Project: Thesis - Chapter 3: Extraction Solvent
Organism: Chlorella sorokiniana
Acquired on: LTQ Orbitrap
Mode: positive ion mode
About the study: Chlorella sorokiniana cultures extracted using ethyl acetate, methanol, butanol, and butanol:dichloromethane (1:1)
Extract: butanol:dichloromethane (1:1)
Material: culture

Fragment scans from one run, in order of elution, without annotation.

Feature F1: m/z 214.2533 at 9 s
strong (>30%): 205.100 214.253
medium (5-30%): 129.099 132.138 167.996 201.786 205.091 205.124 205.185
weak (<5%): 67.073 79.951 95.098 126.977 162.021 186.192

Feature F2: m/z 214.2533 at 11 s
strong (>30%): 214.253
medium (5-30%): 201.786 205.014 205.100
weak (<5%): 50.926 73.107 112.143 125.047 132.865 142.929 169.941 191.907 205.146

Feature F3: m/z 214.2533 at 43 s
strong (>30%): 205.093 214.253
medium (5-30%): 70.943 111.028 126.972 180.085 201.776 205.008 205.085 205.179
weak (<5%): 69.916 89.930 137.024 193.911 204.138

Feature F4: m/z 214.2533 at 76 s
strong (>30%): 205.089 214.253
medium (5-30%): 111.135 201.771 205.080 205.174 206.791
weak (<5%): 53.017 77.092 80.966 170.191 170.196

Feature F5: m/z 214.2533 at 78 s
strong (>30%): 205.091 214.253
medium (5-30%): 64.906 70.913 165.910 183.951 200.153 201.771 205.044 205.078 205.109 205.176 206.111
weak (<5%): 57.906 69.079 99.134

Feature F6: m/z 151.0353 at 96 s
strong (>30%): 112.006 130.017
medium (5-30%): 84.011 102.022 111.010 129.020
weak (<5%): 128.019 148.028

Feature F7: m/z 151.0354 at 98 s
strong (>30%): 111.010 129.020
medium (5-30%): 65.958 108.903 110.009 117.096 118.015 128.019 142.133 146.090
weak (<5%): 53.965 84.951

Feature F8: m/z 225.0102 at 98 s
strong (>30%): 165.007
medium (5-30%): 146.996 205.092 219.984
weak (<5%): 137.012 188.023 201.769 201.973 205.006 205.083 205.108 225.010

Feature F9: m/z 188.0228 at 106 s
strong (>30%): 148.994 167.004
medium (5-30%): 52.953 63.081 71.018 82.063 118.969 123.949 148.986 153.994 154.978 159.935 167.892 172.004
weak (<5%): 51.043 58.062 65.009 77.964 96.120 124.040 159.208

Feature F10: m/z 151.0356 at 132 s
strong (>30%): 111.010 129.020
medium (5-30%): 50.916 54.062 60.917 62.964 78.941 81.088 110.009 120.007 128.020 134.836 147.031 148.092

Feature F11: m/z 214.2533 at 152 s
strong (>30%): 205.089 214.253
medium (5-30%): 136.031 155.113 201.763 205.004 205.173
weak (<5%): 57.914 94.948 95.901 107.911 123.887 125.930 147.999 209.167

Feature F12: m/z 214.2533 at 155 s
strong (>30%): 205.092 214.253
medium (5-30%): 69.913 70.004 100.041 105.134 145.921 161.802 165.016 201.764 205.007 205.082 205.177

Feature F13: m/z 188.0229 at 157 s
strong (>30%): 165.007
medium (5-30%): 138.129 146.996 188.023
weak (<5%): 66.043 72.997 80.067 97.099 147.063 149.198

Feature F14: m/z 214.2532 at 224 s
strong (>30%): 205.087 214.253
medium (5-30%): 67.949 72.071 79.960 87.877 88.965 109.866 144.835 155.138 159.866 194.766 201.760 205.002 205.172
weak (<5%): 109.020 130.163

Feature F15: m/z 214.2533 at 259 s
strong (>30%): 205.081 214.253
medium (5-30%): 91.867 95.867 154.912 173.083 204.996
weak (<5%): 60.935 76.997 81.901 98.913 142.899 199.968 202.808

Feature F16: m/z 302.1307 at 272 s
strong (>30%): 257.073
medium (5-30%): 205.076 284.070
weak (<5%): 109.955 201.759 204.992 205.161 222.969 233.938 264.109 295.892

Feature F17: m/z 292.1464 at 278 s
strong (>30%): 247.088
medium (5-30%): 205.084 248.092 284.069
weak (<5%): 204.999 205.169

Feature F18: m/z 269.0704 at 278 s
strong (>30%): 205.085 225.044
medium (5-30%): 96.043 175.823 205.000 205.170 230.047 235.199 259.879
weak (<5%): 74.015 113.039 128.139 203.146 210.017

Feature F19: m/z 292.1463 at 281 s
strong (>30%): 247.088
medium (5-30%): 205.080 248.091 284.069

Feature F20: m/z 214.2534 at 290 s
strong (>30%): 205.087 214.253
medium (5-30%): 175.132 205.077 205.102 205.170 210.977
weak (<5%): 75.948 92.946 98.866 106.143 167.202 172.838 205.003

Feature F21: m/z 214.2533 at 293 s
strong (>30%): 205.080 214.253
medium (5-30%): 55.894 58.962 144.895 185.210 195.195 198.007
weak (<5%): 58.982 65.972 77.884 85.943 141.942 147.901 173.034

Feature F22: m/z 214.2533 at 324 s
strong (>30%): 205.079 214.253
medium (5-30%): 153.863 163.905 192.074 199.889 205.070 205.098 205.165
weak (<5%): 56.056 61.963 61.974 119.111 123.839 135.044 177.837

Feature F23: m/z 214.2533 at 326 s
strong (>30%): 205.081 214.253
medium (5-30%): 63.919 98.883 110.942 111.106 138.063 205.066 205.098
weak (<5%): 57.938 63.903 189.777

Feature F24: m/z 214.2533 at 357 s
strong (>30%): 205.075 214.253
medium (5-30%): 50.066 58.077 108.078 109.044 110.000 158.027 171.180 193.137 204.989
weak (<5%): 81.089 101.014

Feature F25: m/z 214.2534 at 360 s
strong (>30%): 205.084 214.253
medium (5-30%): 50.041 63.976 204.999 205.075 206.765
weak (<5%): 50.995 56.068 110.011 149.983 188.989 205.103

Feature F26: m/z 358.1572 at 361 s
strong (>30%): 156.102 205.079
medium (5-30%): 101.118 125.855 146.971 148.836 159.816 168.897 198.877 203.062 235.154 263.903 273.138 284.069 286.046 306.077 319.897 338.721
weak (<5%): 301.897

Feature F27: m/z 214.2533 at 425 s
strong (>30%): 205.078 214.253
medium (5-30%): 81.087 118.833 201.761 205.060 205.069 211.163
weak (<5%): 60.981 93.107 93.961 192.866 205.097

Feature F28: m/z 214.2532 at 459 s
strong (>30%): 205.072 214.253
medium (5-30%): 68.937 73.004 73.966 84.021 101.963 170.832 172.878 192.965 201.759 204.987 205.063
weak (<5%): 55.024 91.048

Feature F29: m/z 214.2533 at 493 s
strong (>30%): 205.076 214.253
medium (5-30%): 70.944 141.886 152.016 175.187 196.877 199.829 204.888 204.992 205.059 205.094
weak (<5%): 69.059

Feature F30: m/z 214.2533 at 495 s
strong (>30%): 205.072 214.253
medium (5-30%): 163.054 202.257 204.968 204.986 205.155
weak (<5%): 87.047 89.050 96.044 97.998 108.927 130.073 150.963 175.788

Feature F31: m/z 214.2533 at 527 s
strong (>30%): 205.077 214.253
medium (5-30%): 59.979 85.907 109.866 134.166 142.858 157.117 197.859 204.992 205.064 205.095
weak (<5%): 74.014 77.092 143.815 158.055

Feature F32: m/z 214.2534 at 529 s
strong (>30%): 205.074 214.253
medium (5-30%): 71.017 78.008 106.111 131.084 146.915 181.007 191.890 204.989 205.178

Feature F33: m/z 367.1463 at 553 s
strong (>30%): 203.062 205.073
medium (5-30%): 101.096 104.089 128.063 156.894 163.825 165.904 171.882 176.019 195.955 198.784 199.255 205.054 205.158 209.797 223.031 254.139 258.774 274.251 284.069 352.846
weak (<5%): 132.077 290.788

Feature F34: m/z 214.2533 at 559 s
strong (>30%): 205.078 214.253
medium (5-30%): 55.903 73.035 103.133 110.120 150.031 154.903 160.131 165.197 197.254 204.992 205.062 205.163 212.159
weak (<5%): 54.052 59.081 78.879 123.165

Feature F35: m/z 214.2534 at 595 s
strong (>30%): 205.079 214.253
medium (5-30%): 59.920 68.001 97.996 100.035 124.863 153.154 204.994 205.164
weak (<5%): 117.945 166.102 208.761

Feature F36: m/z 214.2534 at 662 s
strong (>30%): 205.077 214.253
medium (5-30%): 71.017 111.959 128.090 146.020 157.133 178.218 201.761 204.992 205.059 205.067 205.090 205.163

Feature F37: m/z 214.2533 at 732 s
strong (>30%): 205.078 214.253
medium (5-30%): 73.906 76.034 81.022 88.093 92.901 108.030 128.933 164.924 167.077 173.038 178.115 204.993 205.067 205.096 205.163 210.174
weak (<5%): 119.985

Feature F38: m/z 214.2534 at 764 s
strong (>30%): 205.075 214.253
medium (5-30%): 54.902 68.906 118.137 125.849 141.866 163.885 179.936 198.958 204.990 205.160 209.964

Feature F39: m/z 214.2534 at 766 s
strong (>30%): 205.077 214.253
medium (5-30%): 80.921 100.100 106.026 106.882 111.032 161.907 205.068 205.100 205.163
weak (<5%): 89.941

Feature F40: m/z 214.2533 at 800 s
strong (>30%): 205.078 214.253
medium (5-30%): 52.929 53.039 88.863 104.015 108.943 118.931 148.925 153.179 165.918 172.176 186.016 205.087
